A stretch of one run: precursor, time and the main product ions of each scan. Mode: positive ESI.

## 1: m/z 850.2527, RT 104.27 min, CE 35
| mz | abundance |
| ---: | ---: |
| 338.068 | 183 |
| 377.252 | 361 |
| 422.119 | 258 |
| 429.974 | 433 |
| 445.012 | 601 |
| 449.140 | 231 |
| 502.814 | 190 |
| 570.388 | 183 |
| 697.645 | 275 |
| 700.504 | 180 |
| 725.265 | 366 |
| 729.256 | 415 |
| 765.072 | 623 |
| 773.508 | 1000 |
| 783.850 | 164 |
| 801.701 | 410 |
| 819.217 | 668 |
| 832.768 | 212 |

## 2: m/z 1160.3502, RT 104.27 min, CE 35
| mz | abundance |
| ---: | ---: |
| 325.108 | 166 |
| 373.125 | 131 |
| 572.762 | 124 |
| 583.467 | 765 |
| 604.620 | 283 |
| 653.577 | 160 |
| 816.594 | 210 |
| 851.884 | 373 |
| 895.926 | 1000 |
| 969.798 | 201 |
| 1085.825 | 87 |
| 1087.666 | 123 |
| 1101.796 | 495 |
| 1112.585 | 307 |
| 1126.428 | 191 |

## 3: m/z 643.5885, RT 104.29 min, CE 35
| mz | abundance |
| ---: | ---: |
| 223.125 | 218 |
| 261.183 | 125 |
| 267.057 | 202 |
| 349.084 | 118 |
| 355.954 | 104 |
| 372.006 | 156 |
| 397.817 | 306 |
| 408.205 | 102 |
| 433.680 | 218 |
| 508.207 | 293 |
| 541.797 | 147 |
| 576.513 | 85 |
| 598.413 | 171 |
| 611.312 | 91 |
| 612.322 | 1000 |
| 625.653 | 190 |
| 626.464 | 115 |
| 627.370 | 147 |

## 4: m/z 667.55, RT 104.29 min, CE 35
| mz | abundance |
| ---: | ---: |
| 388.309 | 27 |
| 400.669 | 68 |
| 449.458 | 61 |
| 523.596 | 1000 |
| 541.132 | 369 |
| 547.081 | 43 |
| 563.193 | 27 |
| 593.315 | 36 |
| 649.623 | 89 |

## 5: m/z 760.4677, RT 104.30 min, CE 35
| mz | abundance |
| ---: | ---: |
| 265.037 | 42 |
| 311.032 | 43 |
| 352.924 | 24 |
| 373.232 | 47 |
| 382.996 | 33 |
| 397.024 | 35 |
| 444.954 | 28 |
| 490.935 | 27 |
| 507.242 | 73 |
| 533.136 | 47 |
| 551.018 | 27 |
| 555.274 | 34 |
| 593.002 | 27 |
| 611.113 | 65 |
| 637.213 | 27 |
| 639.393 | 122 |
| 741.255 | 30 |
| 743.384 | 1000 |

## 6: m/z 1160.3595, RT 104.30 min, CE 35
| mz | abundance |
| ---: | ---: |
| 463.480 | 278 |
| 526.067 | 255 |
| 776.156 | 134 |
| 829.379 | 178 |
| 881.457 | 127 |
| 999.949 | 1000 |
| 1053.797 | 425 |

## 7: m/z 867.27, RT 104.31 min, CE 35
| mz | abundance |
| ---: | ---: |
| 357.346 | 1000 |
| 435.470 | 606 |
| 444.717 | 269 |
| 505.794 | 261 |
| 630.483 | 441 |
| 745.133 | 484 |
| 849.249 | 539 |

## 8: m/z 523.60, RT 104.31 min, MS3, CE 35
| mz | abundance |
| ---: | ---: |
| 211.390 | 321 |
| 269.252 | 911 |
| 271.367 | 272 |
| 288.941 | 798 |
| 341.172 | 248 |
| 507.521 | 1000 |

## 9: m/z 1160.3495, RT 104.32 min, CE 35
| mz | abundance |
| ---: | ---: |
| 334.461 | 621 |
| 978.901 | 357 |
| 1028.394 | 1000 |

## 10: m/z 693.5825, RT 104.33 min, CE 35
| mz | abundance |
| ---: | ---: |
| 549.557 | 1000 |
| 567.164 | 238 |
| 587.599 | 50 |
| 642.756 | 27 |
| 657.421 | 28 |
| 662.594 | 29 |
| 676.864 | 22 |

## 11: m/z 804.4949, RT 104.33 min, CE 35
| mz | abundance |
| ---: | ---: |
| 329.149 | 30 |
| 353.146 | 29 |
| 373.375 | 96 |
| 402.916 | 42 |
| 417.218 | 69 |
| 527.513 | 38 |
| 577.240 | 30 |
| 655.438 | 120 |
| 683.486 | 163 |
| 686.232 | 51 |
| 698.388 | 32 |
| 699.559 | 61 |
| 715.833 | 36 |
| 755.566 | 35 |
| 758.107 | 35 |
| 768.635 | 39 |
| 772.285 | 28 |
| 787.310 | 1000 |

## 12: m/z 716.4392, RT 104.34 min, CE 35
| mz | abundance |
| ---: | ---: |
| 288.071 | 32 |
| 329.348 | 24 |
| 339.260 | 37 |
| 373.258 | 63 |
| 403.068 | 22 |
| 405.998 | 22 |
| 445.278 | 31 |
| 463.416 | 138 |
| 486.926 | 21 |
| 509.345 | 36 |
| 567.269 | 64 |
| 593.105 | 43 |
| 595.358 | 103 |
| 649.575 | 23 |
| 652.554 | 49 |
| 667.694 | 27 |
| 697.950 | 45 |
| 699.262 | 1000 |

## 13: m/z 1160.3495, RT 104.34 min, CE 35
| mz | abundance |
| ---: | ---: |
| 341.044 | 190 |
| 371.116 | 195 |
| 430.260 | 244 |
| 463.679 | 185 |
| 711.284 | 109 |
| 718.762 | 378 |
| 828.381 | 297 |
| 1020.096 | 238 |
| 1049.705 | 1000 |
| 1057.167 | 372 |
| 1106.048 | 189 |
| 1109.848 | 641 |
| 1127.744 | 647 |
| 1141.792 | 431 |

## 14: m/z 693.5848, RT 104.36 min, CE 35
| mz | abundance |
| ---: | ---: |
| 317.207 | 38 |
| 383.417 | 431 |
| 401.257 | 49 |
| 419.435 | 30 |
| 549.557 | 1000 |
| 552.331 | 27 |
| 553.665 | 24 |
| 562.796 | 33 |
| 566.776 | 108 |
| 567.444 | 327 |
| 573.422 | 24 |
| 577.386 | 35 |
| 584.640 | 42 |
| 606.035 | 40 |
| 675.272 | 28 |

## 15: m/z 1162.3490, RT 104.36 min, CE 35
| mz | abundance |
| ---: | ---: |
| 578.903 | 542 |
| 593.829 | 1000 |
| 706.126 | 118 |
| 789.704 | 283 |
| 1009.292 | 257 |

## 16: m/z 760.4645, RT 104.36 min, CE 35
| mz | abundance |
| ---: | ---: |
| 222.851 | 75 |
| 225.170 | 73 |
| 336.711 | 94 |
| 357.128 | 42 |
| 367.208 | 90 |
| 373.166 | 235 |
| 396.988 | 62 |
| 419.258 | 70 |
| 463.448 | 93 |
| 507.291 | 218 |
| 591.429 | 62 |
| 593.048 | 38 |
| 639.227 | 136 |
| 655.486 | 146 |
| 699.254 | 72 |
| 741.648 | 46 |
| 742.785 | 520 |
| 743.447 | 1000 |

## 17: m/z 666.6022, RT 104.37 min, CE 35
| mz | abundance |
| ---: | ---: |
| 278.825 | 86 |
| 357.309 | 53 |
| 381.753 | 334 |
| 383.355 | 1000 |
| 401.319 | 47 |
| 449.334 | 249 |
| 463.388 | 60 |
| 469.219 | 95 |
| 523.572 | 903 |
| 537.062 | 76 |
| 541.054 | 471 |
| 573.233 | 93 |
| 577.861 | 48 |
| 611.470 | 132 |
| 618.375 | 182 |
| 631.239 | 43 |
| 633.579 | 101 |
| 649.547 | 455 |

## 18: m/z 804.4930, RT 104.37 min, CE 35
| mz | abundance |
| ---: | ---: |
| 302.290 | 66 |
| 309.099 | 43 |
| 311.046 | 106 |
| 329.295 | 49 |
| 391.379 | 47 |
| 432.517 | 87 |
| 477.148 | 88 |
| 478.520 | 40 |
| 514.142 | 54 |
| 591.387 | 48 |
| 683.378 | 106 |
| 741.511 | 56 |
| 743.171 | 141 |
| 758.835 | 57 |
| 768.331 | 39 |
| 785.936 | 68 |
| 786.754 | 102 |
| 787.426 | 1000 |

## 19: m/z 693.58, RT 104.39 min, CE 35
| mz | abundance |
| ---: | ---: |
| 383.344 | 343 |
| 401.093 | 67 |
| 429.502 | 27 |
| 475.211 | 21 |
| 521.715 | 22 |
| 549.070 | 83 |
| 549.672 | 1000 |
| 567.357 | 236 |
| 587.209 | 22 |
| 588.757 | 31 |
| 589.449 | 28 |
| 605.544 | 29 |
| 643.548 | 30 |
| 666.769 | 26 |

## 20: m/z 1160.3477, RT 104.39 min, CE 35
| mz | abundance |
| ---: | ---: |
| 340.860 | 1000 |
| 372.144 | 348 |
| 402.093 | 900 |
| 430.409 | 260 |
| 462.315 | 371 |
| 472.199 | 600 |
| 503.367 | 1000 |
| 722.471 | 815 |
| 806.901 | 573 |
| 1037.735 | 580 |
| 1075.729 | 472 |
| 1103.174 | 566 |
| 1112.142 | 371 |
| 1144.024 | 371 |

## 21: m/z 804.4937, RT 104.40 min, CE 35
| mz | abundance |
| ---: | ---: |
| 311.369 | 65 |
| 329.353 | 45 |
| 336.158 | 41 |
| 352.976 | 62 |
| 359.185 | 40 |
| 372.799 | 60 |
| 373.436 | 57 |
| 504.359 | 56 |
| 520.927 | 60 |
| 655.174 | 59 |
| 683.239 | 41 |
| 703.494 | 49 |
| 743.422 | 103 |
| 755.740 | 40 |
| 759.804 | 51 |
| 785.575 | 39 |
| 786.688 | 70 |
| 787.370 | 1000 |

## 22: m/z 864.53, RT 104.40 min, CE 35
| mz | abundance |
| ---: | ---: |
| 267.242 | 226 |
| 280.984 | 120 |
| 325.080 | 77 |
| 341.138 | 81 |
| 355.148 | 509 |
| 428.743 | 147 |
| 429.356 | 103 |
| 443.274 | 121 |
| 445.140 | 216 |
| 477.207 | 79 |
| 551.129 | 96 |
| 699.496 | 166 |
| 743.362 | 930 |
| 758.419 | 80 |
| 828.460 | 127 |
| 832.667 | 136 |
| 847.246 | 1000 |
| 847.860 | 122 |

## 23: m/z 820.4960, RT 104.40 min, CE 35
| mz | abundance |
| ---: | ---: |
| 445.166 | 129 |
| 463.448 | 228 |
| 521.082 | 525 |
| 636.920 | 43 |
| 654.137 | 75 |
| 661.328 | 106 |
| 699.181 | 1000 |
| 711.379 | 48 |
| 803.408 | 822 |

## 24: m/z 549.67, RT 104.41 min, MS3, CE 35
| mz | abundance |
| ---: | ---: |
| 150.367 | 155 |
| 205.035 | 85 |
| 213.076 | 102 |
| 224.924 | 164 |
| 255.304 | 79 |
| 279.069 | 174 |
| 281.502 | 154 |
| 293.198 | 174 |
| 297.339 | 1000 |
| 313.081 | 45 |
| 315.190 | 120 |
| 323.223 | 125 |
| 325.247 | 88 |
| 337.649 | 88 |
| 479.621 | 120 |
| 521.539 | 77 |
| 533.323 | 148 |
| 533.943 | 305 |

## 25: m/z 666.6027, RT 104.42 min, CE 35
| mz | abundance |
| ---: | ---: |
| 221.023 | 268 |
| 379.355 | 436 |
| 437.391 | 250 |
| 522.636 | 268 |
| 534.525 | 470 |
| 536.190 | 198 |
| 539.696 | 215 |
| 581.382 | 506 |
| 592.368 | 250 |
| 596.074 | 198 |
| 602.893 | 180 |
| 605.456 | 240 |
| 617.221 | 215 |
| 622.013 | 530 |
| 634.483 | 1000 |
| 635.714 | 857 |
| 648.278 | 651 |

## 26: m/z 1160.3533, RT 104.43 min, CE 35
| mz | abundance |
| ---: | ---: |
| 431.793 | 315 |
| 486.023 | 309 |
| 502.849 | 258 |
| 785.468 | 1000 |
| 835.391 | 503 |
| 889.748 | 373 |
| 908.179 | 786 |
| 1116.336 | 225 |

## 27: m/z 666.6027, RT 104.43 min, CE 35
| mz | abundance |
| ---: | ---: |
| 285.183 | 203 |
| 352.794 | 37 |
| 409.055 | 34 |
| 424.430 | 176 |
| 523.527 | 1000 |
| 524.273 | 67 |
| 535.617 | 211 |
| 541.538 | 97 |
| 547.138 | 106 |
| 551.606 | 51 |
| 563.398 | 43 |
| 577.485 | 73 |
| 583.528 | 44 |
| 597.737 | 201 |
| 635.046 | 67 |
| 648.884 | 87 |
| 649.924 | 138 |

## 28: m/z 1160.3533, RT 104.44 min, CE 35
| mz | abundance |
| ---: | ---: |
| 362.789 | 456 |
| 371.951 | 777 |
| 397.136 | 805 |
| 462.477 | 630 |
| 844.852 | 863 |
| 926.993 | 1000 |
| 938.271 | 522 |
| 946.799 | 434 |
| 949.686 | 769 |
| 960.032 | 398 |
| 969.176 | 560 |
| 1029.438 | 374 |
| 1070.151 | 324 |
| 1094.633 | 408 |
| 1101.469 | 783 |
| 1119.259 | 361 |

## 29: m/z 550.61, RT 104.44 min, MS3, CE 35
| mz | abundance |
| ---: | ---: |
| 170.859 | 42 |
| 220.300 | 536 |
| 238.176 | 78 |
| 297.321 | 1000 |
| 298.174 | 611 |
| 313.150 | 119 |
| 316.075 | 116 |
| 371.422 | 212 |
| 466.469 | 275 |
| 534.644 | 849 |

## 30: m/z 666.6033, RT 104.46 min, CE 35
| mz | abundance |
| ---: | ---: |
| 246.882 | 221 |
| 282.924 | 228 |
| 311.234 | 227 |
| 404.902 | 176 |
| 434.508 | 284 |
| 538.253 | 1000 |
| 541.529 | 593 |
| 577.841 | 320 |
| 606.643 | 245 |
| 621.392 | 535 |
| 622.797 | 299 |
| 634.366 | 511 |

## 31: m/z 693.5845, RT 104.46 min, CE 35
| mz | abundance |
| ---: | ---: |
| 267.164 | 22 |
| 383.345 | 166 |
| 384.368 | 148 |
| 401.114 | 37 |
| 401.933 | 50 |
| 549.490 | 556 |
| 550.638 | 1000 |
| 567.223 | 187 |
| 568.212 | 216 |
| 607.373 | 71 |
| 645.133 | 72 |
| 645.811 | 68 |
| 663.500 | 808 |
| 677.262 | 23 |

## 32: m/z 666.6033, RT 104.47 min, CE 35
| mz | abundance |
| ---: | ---: |
| 215.146 | 123 |
| 299.096 | 103 |
| 316.276 | 85 |
| 325.074 | 73 |
| 332.073 | 115 |
| 343.097 | 85 |
| 383.144 | 203 |
| 401.010 | 67 |
| 443.887 | 424 |
| 503.806 | 207 |
| 523.594 | 1000 |
| 537.461 | 392 |
| 541.325 | 267 |
| 599.619 | 111 |
| 649.462 | 232 |
| 650.099 | 114 |

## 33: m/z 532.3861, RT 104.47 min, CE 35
| mz | abundance |
| ---: | ---: |
| 159.119 | 120 |
| 252.211 | 32 |
| 266.931 | 27 |
| 381.293 | 360 |
| 441.372 | 1000 |
| 446.939 | 89 |
| 451.210 | 21 |
| 459.518 | 47 |
| 465.086 | 54 |
| 469.442 | 40 |
| 483.266 | 32 |
| 486.549 | 63 |
| 501.225 | 90 |
| 514.525 | 115 |
| 515.307 | 91 |

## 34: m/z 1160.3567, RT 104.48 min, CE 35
| mz | abundance |
| ---: | ---: |
| 343.072 | 287 |
| 371.160 | 322 |
| 372.224 | 566 |
| 430.130 | 303 |
| 599.432 | 220 |
| 600.626 | 790 |
| 637.337 | 139 |
| 816.770 | 628 |
| 896.975 | 188 |
| 923.819 | 138 |
| 926.454 | 441 |
| 1055.420 | 114 |
| 1067.870 | 1000 |
| 1085.741 | 367 |
| 1087.940 | 114 |
| 1147.819 | 534 |

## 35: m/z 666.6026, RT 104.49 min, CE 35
| mz | abundance |
| ---: | ---: |
| 204.993 | 205 |
| 325.023 | 214 |
| 379.280 | 307 |
| 429.198 | 197 |
| 432.196 | 297 |
| 442.384 | 281 |
| 467.246 | 240 |
| 477.676 | 302 |
| 495.934 | 464 |
| 568.056 | 237 |
| 575.347 | 323 |
| 596.306 | 468 |
| 617.312 | 1000 |
| 620.344 | 242 |
| 631.456 | 213 |
| 634.529 | 355 |
| 635.364 | 590 |
| 647.903 | 454 |

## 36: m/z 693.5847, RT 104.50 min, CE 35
| mz | abundance |
| ---: | ---: |
| 401.363 | 25 |
| 402.043 | 51 |
| 518.936 | 38 |
| 548.688 | 27 |
| 549.572 | 360 |
| 550.659 | 1000 |
| 567.341 | 208 |
| 568.445 | 201 |
| 587.488 | 33 |
| 588.706 | 21 |
| 606.549 | 21 |
| 607.308 | 114 |
| 627.946 | 28 |
| 640.485 | 24 |
| 645.203 | 66 |
| 645.815 | 63 |
| 663.361 | 824 |
| 664.011 | 63 |

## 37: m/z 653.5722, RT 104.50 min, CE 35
| mz | abundance |
| ---: | ---: |
| 197.000 | 404 |
| 215.210 | 152 |
| 219.121 | 245 |
| 247.277 | 212 |
| 277.113 | 175 |
| 299.247 | 186 |
| 312.172 | 209 |
| 355.142 | 302 |
| 369.872 | 204 |
| 401.401 | 768 |
| 434.975 | 189 |
| 473.288 | 552 |
| 475.116 | 271 |
| 579.489 | 481 |
| 586.450 | 483 |
| 604.417 | 249 |
| 635.538 | 1000 |
| 636.662 | 223 |

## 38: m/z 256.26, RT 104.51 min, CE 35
| mz | abundance |
| ---: | ---: |
| 73.945 | 76 |
| 80.954 | 53 |
| 85.002 | 67 |
| 88.013 | 1000 |
| 97.056 | 93 |
| 100.127 | 48 |
| 102.045 | 792 |
| 116.011 | 366 |
| 130.112 | 445 |
| 144.177 | 164 |
| 148.986 | 58 |
| 158.119 | 148 |
| 172.114 | 263 |
| 214.227 | 297 |
| 219.134 | 69 |
| 227.025 | 63 |
| 238.093 | 167 |
| 239.199 | 55 |

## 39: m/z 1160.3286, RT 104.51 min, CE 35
| mz | abundance |
| ---: | ---: |
| 1030.394 | 289 |
| 1066.151 | 173 |
| 1117.456 | 1000 |

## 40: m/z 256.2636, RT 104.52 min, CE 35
| mz | abundance |
| ---: | ---: |
| 82.977 | 81 |
| 86.036 | 66 |
| 87.993 | 672 |
| 94.985 | 126 |
| 102.048 | 1000 |
| 116.113 | 281 |
| 124.973 | 51 |
| 128.136 | 40 |
| 130.084 | 333 |
| 135.112 | 129 |
| 144.105 | 254 |
| 149.117 | 100 |
| 158.098 | 140 |
| 172.191 | 157 |
| 200.210 | 84 |
| 210.046 | 36 |
| 214.135 | 88 |
| 237.151 | 42 |

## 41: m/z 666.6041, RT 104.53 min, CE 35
| mz | abundance |
| ---: | ---: |
| 365.390 | 411 |
| 467.785 | 212 |
| 495.792 | 231 |
| 523.594 | 716 |
| 527.056 | 323 |
| 541.300 | 424 |
| 567.515 | 255 |
| 574.452 | 200 |
| 587.563 | 202 |
| 595.358 | 390 |
| 612.778 | 541 |
| 618.550 | 255 |
| 623.406 | 323 |
| 631.341 | 254 |
| 635.533 | 225 |
| 636.657 | 365 |
| 637.728 | 239 |
| 649.514 | 1000 |

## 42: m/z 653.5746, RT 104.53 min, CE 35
| mz | abundance |
| ---: | ---: |
| 271.288 | 737 |
| 289.125 | 897 |
| 341.294 | 373 |
| 379.282 | 482 |
| 383.392 | 1000 |
| 418.715 | 591 |
| 445.675 | 571 |
| 471.489 | 254 |
| 490.073 | 375 |
| 513.744 | 447 |
| 519.441 | 311 |
| 561.432 | 590 |
| 572.437 | 391 |
| 580.909 | 280 |
| 617.013 | 446 |
| 622.160 | 629 |
| 634.808 | 292 |
| 635.650 | 853 |

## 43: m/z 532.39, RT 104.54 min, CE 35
| mz | abundance |
| ---: | ---: |
| 158.959 | 341 |
| 181.073 | 87 |
| 346.176 | 119 |
| 381.404 | 576 |
| 388.415 | 105 |
| 404.807 | 64 |
| 437.024 | 89 |
| 441.421 | 1000 |
| 446.798 | 134 |
| 458.251 | 153 |
| 462.499 | 49 |
| 465.429 | 253 |
| 472.471 | 142 |
| 473.475 | 47 |
| 476.218 | 40 |
| 497.308 | 106 |
| 501.162 | 216 |
| 514.777 | 396 |

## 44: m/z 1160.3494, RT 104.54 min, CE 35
| mz | abundance |
| ---: | ---: |
| 429.134 | 417 |
| 502.825 | 706 |
| 706.866 | 864 |
| 766.054 | 302 |
| 854.148 | 321 |
| 920.032 | 371 |
| 979.508 | 1000 |
| 1003.474 | 265 |
| 1020.805 | 233 |

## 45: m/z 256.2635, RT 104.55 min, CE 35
| mz | abundance |
| ---: | ---: |
| 87.925 | 1000 |
| 101.907 | 835 |
| 107.025 | 64 |
| 115.906 | 396 |
| 126.028 | 49 |
| 127.987 | 49 |
| 130.059 | 106 |
| 132.845 | 70 |
| 135.040 | 237 |
| 144.039 | 54 |
| 149.045 | 57 |
| 157.973 | 87 |
| 172.053 | 105 |
| 186.161 | 252 |
| 191.063 | 103 |
| 200.245 | 164 |
| 214.132 | 182 |
| 238.250 | 85 |

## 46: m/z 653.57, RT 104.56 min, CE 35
| mz | abundance |
| ---: | ---: |
| 191.210 | 203 |
| 289.264 | 256 |
| 294.342 | 391 |
| 303.262 | 274 |
| 311.383 | 181 |
| 327.384 | 303 |
| 345.858 | 411 |
| 355.728 | 249 |
| 361.422 | 342 |
| 383.343 | 905 |
| 401.714 | 259 |
| 572.315 | 310 |
| 600.923 | 141 |
| 603.990 | 171 |
| 610.363 | 324 |
| 619.495 | 142 |
| 621.192 | 552 |
| 635.893 | 1000 |

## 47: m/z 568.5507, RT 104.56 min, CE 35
| mz | abundance |
| ---: | ---: |
| 314.250 | 26 |
| 330.288 | 40 |
| 416.692 | 22 |
| 461.535 | 21 |
| 501.163 | 22 |
| 523.316 | 27 |
| 533.465 | 38 |
| 537.626 | 44 |
| 550.782 | 1000 |
| 551.798 | 148 |
| 553.640 | 32 |

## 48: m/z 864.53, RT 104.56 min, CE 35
| mz | abundance |
| ---: | ---: |
| 295.182 | 223 |
| 325.044 | 262 |
| 355.023 | 271 |
| 420.451 | 149 |
| 429.131 | 179 |
| 441.380 | 172 |
| 477.348 | 189 |
| 559.558 | 252 |
| 594.710 | 206 |
| 655.278 | 253 |
| 743.195 | 1000 |
| 757.122 | 190 |
| 758.461 | 164 |
| 783.547 | 242 |
| 832.643 | 420 |
| 845.667 | 158 |
| 846.770 | 695 |
| 847.385 | 466 |

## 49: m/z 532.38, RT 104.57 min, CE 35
| mz | abundance |
| ---: | ---: |
| 159.138 | 214 |
| 324.924 | 103 |
| 441.360 | 1000 |
| 462.323 | 159 |
| 482.457 | 244 |
| 483.404 | 259 |
| 500.511 | 117 |
| 514.882 | 46 |

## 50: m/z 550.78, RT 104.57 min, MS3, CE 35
| mz | abundance |
| ---: | ---: |
| 179.417 | 35 |
| 256.152 | 69 |
| 279.577 | 373 |
| 292.878 | 291 |
| 296.443 | 294 |
| 298.404 | 407 |
| 299.393 | 54 |
| 312.298 | 112 |
| 389.033 | 204 |
| 403.286 | 196 |
| 447.486 | 101 |
| 488.450 | 61 |
| 490.198 | 105 |
| 533.533 | 174 |
| 534.619 | 1000 |

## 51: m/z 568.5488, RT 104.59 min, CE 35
| mz | abundance |
| ---: | ---: |
| 287.225 | 38 |
| 295.119 | 41 |
| 449.298 | 23 |
| 461.838 | 21 |
| 519.434 | 98 |
| 523.361 | 38 |
| 537.160 | 97 |
| 550.725 | 1000 |
| 551.627 | 227 |

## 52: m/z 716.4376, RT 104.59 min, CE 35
| mz | abundance |
| ---: | ---: |
| 373.106 | 57 |
| 395.317 | 37 |
| 397.389 | 51 |
| 402.937 | 38 |
| 417.204 | 65 |
| 429.276 | 90 |
| 507.398 | 114 |
| 545.550 | 39 |
| 565.209 | 34 |
| 567.065 | 79 |
| 593.195 | 47 |
| 595.392 | 187 |
| 649.734 | 36 |
| 662.383 | 36 |
| 667.487 | 53 |
| 681.195 | 53 |
| 698.788 | 245 |
| 699.398 | 1000 |

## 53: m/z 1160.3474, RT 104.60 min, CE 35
| mz | abundance |
| ---: | ---: |
| 370.754 | 413 |
| 498.296 | 1000 |
| 969.276 | 708 |
| 989.533 | 781 |
| 1009.601 | 523 |
| 1103.172 | 580 |

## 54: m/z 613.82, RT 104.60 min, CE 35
| mz | abundance |
| ---: | ---: |
| 271.236 | 91 |
| 287.780 | 148 |
| 355.039 | 121 |
| 357.138 | 188 |
| 358.219 | 164 |
| 368.029 | 56 |
| 375.165 | 128 |
| 463.088 | 83 |
| 479.024 | 223 |
| 518.562 | 55 |
| 529.550 | 84 |
| 532.550 | 68 |
| 539.133 | 139 |
| 582.236 | 57 |
| 583.262 | 87 |
| 585.603 | 79 |
| 596.110 | 1000 |
| 597.104 | 63 |

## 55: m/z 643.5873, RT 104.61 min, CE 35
| mz | abundance |
| ---: | ---: |
| 277.247 | 82 |
| 353.015 | 126 |
| 370.281 | 81 |
| 372.755 | 100 |
| 379.372 | 91 |
| 418.838 | 198 |
| 431.139 | 87 |
| 437.406 | 140 |
| 439.320 | 82 |
| 523.127 | 1000 |
| 541.557 | 99 |
| 566.808 | 77 |
| 569.249 | 94 |
| 577.276 | 129 |
| 582.269 | 305 |
| 595.049 | 199 |
| 613.405 | 132 |
| 627.117 | 747 |

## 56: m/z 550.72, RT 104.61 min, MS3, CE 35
| mz | abundance |
| ---: | ---: |
| 182.988 | 235 |
| 275.175 | 216 |
| 296.385 | 215 |
| 298.357 | 390 |
| 316.153 | 250 |
| 532.510 | 244 |
| 534.676 | 1000 |
| 535.966 | 169 |

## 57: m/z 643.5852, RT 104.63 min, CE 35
| mz | abundance |
| ---: | ---: |
| 267.009 | 185 |
| 298.005 | 209 |
| 341.959 | 509 |
| 371.034 | 171 |
| 371.879 | 631 |
| 374.970 | 169 |
| 464.225 | 230 |
| 471.514 | 222 |
| 480.400 | 186 |
| 508.160 | 318 |
| 513.885 | 190 |
| 527.453 | 354 |
| 555.449 | 271 |
| 578.408 | 436 |
| 579.665 | 217 |
| 612.272 | 1000 |
| 625.441 | 966 |
| 626.214 | 227 |

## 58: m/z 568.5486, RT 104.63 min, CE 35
| mz | abundance |
| ---: | ---: |
| 300.997 | 55 |
| 330.316 | 131 |
| 536.986 | 31 |
| 537.643 | 49 |
| 550.758 | 1000 |
| 551.662 | 244 |
| 552.687 | 58 |

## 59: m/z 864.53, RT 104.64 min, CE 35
| mz | abundance |
| ---: | ---: |
| 311.242 | 82 |
| 329.176 | 81 |
| 343.303 | 143 |
| 355.162 | 314 |
| 403.038 | 95 |
| 445.073 | 98 |
| 477.286 | 255 |
| 567.533 | 112 |
| 611.471 | 148 |
| 639.338 | 88 |
| 699.668 | 78 |
| 705.946 | 97 |
| 742.416 | 91 |
| 743.359 | 673 |
| 796.720 | 212 |
| 806.642 | 116 |
| 814.755 | 146 |
| 847.259 | 1000 |

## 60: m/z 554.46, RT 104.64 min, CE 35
| mz | abundance |
| ---: | ---: |
| 257.223 | 49 |
| 257.922 | 38 |
| 265.312 | 51 |
| 273.107 | 41 |
| 285.094 | 27 |
| 287.043 | 146 |
| 327.211 | 76 |
| 366.218 | 28 |
| 403.178 | 83 |
| 418.980 | 193 |
| 421.198 | 75 |
| 424.673 | 45 |
| 435.349 | 76 |
| 508.530 | 29 |
| 509.380 | 44 |
| 523.109 | 851 |
| 537.193 | 1000 |
| 538.311 | 51 |

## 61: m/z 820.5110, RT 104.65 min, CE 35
| mz | abundance |
| ---: | ---: |
| 313.377 | 28 |
| 361.175 | 21 |
| 397.043 | 60 |
| 415.191 | 31 |
| 463.318 | 27 |
| 477.256 | 75 |
| 491.348 | 21 |
| 501.477 | 30 |
| 520.842 | 44 |
| 611.156 | 31 |
| 629.002 | 28 |
| 697.637 | 31 |
| 699.314 | 339 |
| 708.843 | 36 |
| 759.360 | 31 |
| 790.157 | 28 |
| 801.826 | 58 |
| 803.241 | 1000 |

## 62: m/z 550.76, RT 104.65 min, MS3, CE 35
| mz | abundance |
| ---: | ---: |
| 293.145 | 130 |
| 298.359 | 271 |
| 309.133 | 69 |
| 312.383 | 563 |
| 534.558 | 982 |
| 535.793 | 1000 |

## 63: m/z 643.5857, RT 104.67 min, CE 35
| mz | abundance |
| ---: | ---: |
| 221.230 | 473 |
| 265.204 | 236 |
| 268.253 | 380 |
| 284.233 | 236 |
| 371.177 | 259 |
| 372.154 | 595 |
| 394.672 | 225 |
| 446.072 | 908 |
| 507.243 | 646 |
| 508.280 | 1000 |
| 534.808 | 424 |
| 569.564 | 265 |
| 573.451 | 1000 |
| 576.656 | 302 |
| 599.252 | 733 |

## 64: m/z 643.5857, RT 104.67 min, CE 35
| mz | abundance |
| ---: | ---: |
| 281.106 | 281 |
| 298.102 | 123 |
| 322.897 | 137 |
| 335.166 | 135 |
| 342.139 | 89 |
| 419.443 | 91 |
| 439.230 | 245 |
| 445.774 | 173 |
| 507.557 | 118 |
| 513.296 | 208 |
| 517.692 | 92 |
| 523.081 | 590 |
| 552.935 | 242 |
| 584.519 | 95 |
| 598.363 | 102 |
| 613.231 | 343 |
| 626.565 | 157 |
| 627.329 | 1000 |

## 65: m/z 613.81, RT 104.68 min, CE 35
| mz | abundance |
| ---: | ---: |
| 246.179 | 46 |
| 271.263 | 70 |
| 287.252 | 220 |
| 288.250 | 69 |
| 312.880 | 45 |
| 356.277 | 86 |
| 357.168 | 102 |
| 358.416 | 82 |
| 375.290 | 92 |
| 401.423 | 44 |
| 403.857 | 196 |
| 479.219 | 100 |
| 539.212 | 54 |
| 540.009 | 78 |
| 568.277 | 93 |
| 582.470 | 259 |
| 595.569 | 392 |
| 596.400 | 1000 |

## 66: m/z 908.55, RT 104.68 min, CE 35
| mz | abundance |
| ---: | ---: |
| 270.918 | 43 |
| 327.013 | 56 |
| 329.164 | 135 |
| 477.251 | 131 |
| 485.453 | 59 |
| 604.378 | 121 |
| 637.272 | 98 |
| 673.383 | 43 |
| 683.017 | 56 |
| 722.435 | 60 |
| 725.038 | 92 |
| 729.941 | 89 |
| 743.391 | 105 |
| 787.347 | 559 |
| 818.753 | 80 |
| 840.618 | 176 |
| 847.002 | 47 |
| 891.444 | 1000 |

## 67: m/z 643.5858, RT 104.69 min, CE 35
| mz | abundance |
| ---: | ---: |
| 223.146 | 253 |
| 371.199 | 241 |
| 372.102 | 520 |
| 433.381 | 243 |
| 445.891 | 202 |
| 491.708 | 287 |
| 506.985 | 441 |
| 508.433 | 422 |
| 524.211 | 211 |
| 558.586 | 355 |
| 585.597 | 685 |
| 590.208 | 374 |
| 593.533 | 336 |
| 597.606 | 280 |
| 611.511 | 259 |
| 612.299 | 506 |
| 625.233 | 225 |
| 626.176 | 1000 |

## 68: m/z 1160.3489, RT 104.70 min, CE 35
| mz | abundance |
| ---: | ---: |
| 340.776 | 175 |
| 371.203 | 197 |
| 430.056 | 343 |
| 604.972 | 376 |
| 725.849 | 230 |
| 875.580 | 197 |
| 883.878 | 507 |
| 895.898 | 270 |
| 1033.463 | 207 |
| 1035.535 | 299 |
| 1057.801 | 295 |
| 1058.463 | 434 |
| 1073.375 | 551 |
| 1115.452 | 945 |
| 1116.098 | 689 |
| 1118.697 | 1000 |
| 1144.181 | 383 |
| 1145.698 | 201 |

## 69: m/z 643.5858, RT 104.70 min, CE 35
| mz | abundance |
| ---: | ---: |
| 212.997 | 205 |
| 223.143 | 348 |
| 281.213 | 131 |
| 287.089 | 212 |
| 343.222 | 125 |
| 355.180 | 247 |
| 357.212 | 299 |
| 371.083 | 122 |
| 389.152 | 129 |
| 419.178 | 474 |
| 447.151 | 254 |
| 475.255 | 146 |
| 523.121 | 687 |
| 586.003 | 146 |
| 595.111 | 332 |
| 613.370 | 228 |
| 626.628 | 323 |
| 627.291 | 1000 |

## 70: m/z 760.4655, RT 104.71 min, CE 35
| mz | abundance |
| ---: | ---: |
| 269.148 | 43 |
| 329.286 | 28 |
| 346.374 | 37 |
| 398.952 | 27 |
| 417.060 | 35 |
| 427.098 | 83 |
| 461.375 | 38 |
| 478.348 | 29 |
| 493.306 | 25 |
| 507.487 | 26 |
| 551.615 | 61 |
| 611.011 | 40 |
| 639.014 | 169 |
| 656.248 | 26 |
| 672.416 | 58 |
| 713.575 | 29 |
| 726.894 | 34 |
| 743.334 | 1000 |

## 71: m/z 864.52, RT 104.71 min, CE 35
| mz | abundance |
| ---: | ---: |
| 266.969 | 115 |
| 281.050 | 92 |
| 335.357 | 56 |
| 355.187 | 183 |
| 370.834 | 61 |
| 429.107 | 93 |
| 551.943 | 71 |
| 598.366 | 102 |
| 611.196 | 60 |
| 629.738 | 60 |
| 699.404 | 67 |
| 740.851 | 87 |
| 743.304 | 260 |
| 753.954 | 54 |
| 758.844 | 90 |
| 791.747 | 56 |
| 814.578 | 54 |
| 847.384 | 1000 |

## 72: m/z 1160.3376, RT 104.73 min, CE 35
| mz | abundance |
| ---: | ---: |
| 910.850 | 1000 |
| 949.882 | 318 |
| 1076.635 | 832 |
| 1078.875 | 723 |
| 1094.829 | 264 |
| 1116.118 | 555 |
| 1143.925 | 424 |

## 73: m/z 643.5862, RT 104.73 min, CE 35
| mz | abundance |
| ---: | ---: |
| 223.957 | 208 |
| 249.905 | 145 |
| 265.912 | 169 |
| 354.891 | 142 |
| 357.274 | 107 |
| 372.215 | 216 |
| 372.922 | 133 |
| 429.709 | 118 |
| 496.527 | 104 |
| 523.284 | 813 |
| 539.028 | 170 |
| 559.510 | 152 |
| 577.466 | 174 |
| 584.494 | 148 |
| 594.838 | 163 |
| 595.631 | 207 |
| 599.127 | 109 |
| 627.104 | 1000 |

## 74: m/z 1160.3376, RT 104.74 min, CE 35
| mz | abundance |
| ---: | ---: |
| 354.855 | 168 |
| 371.200 | 781 |
| 393.471 | 167 |
| 631.565 | 696 |
| 736.863 | 168 |
| 816.208 | 250 |
| 894.017 | 236 |
| 908.218 | 1000 |
| 991.125 | 428 |
| 1077.143 | 253 |
| 1082.118 | 199 |
| 1099.504 | 550 |
| 1102.903 | 254 |

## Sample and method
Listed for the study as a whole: food metagenome, blank sample
Acquired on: LTQ-FT (Thermo Fisher Scientific)
This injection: organism: food metagenome; food: Liquid milk
Project: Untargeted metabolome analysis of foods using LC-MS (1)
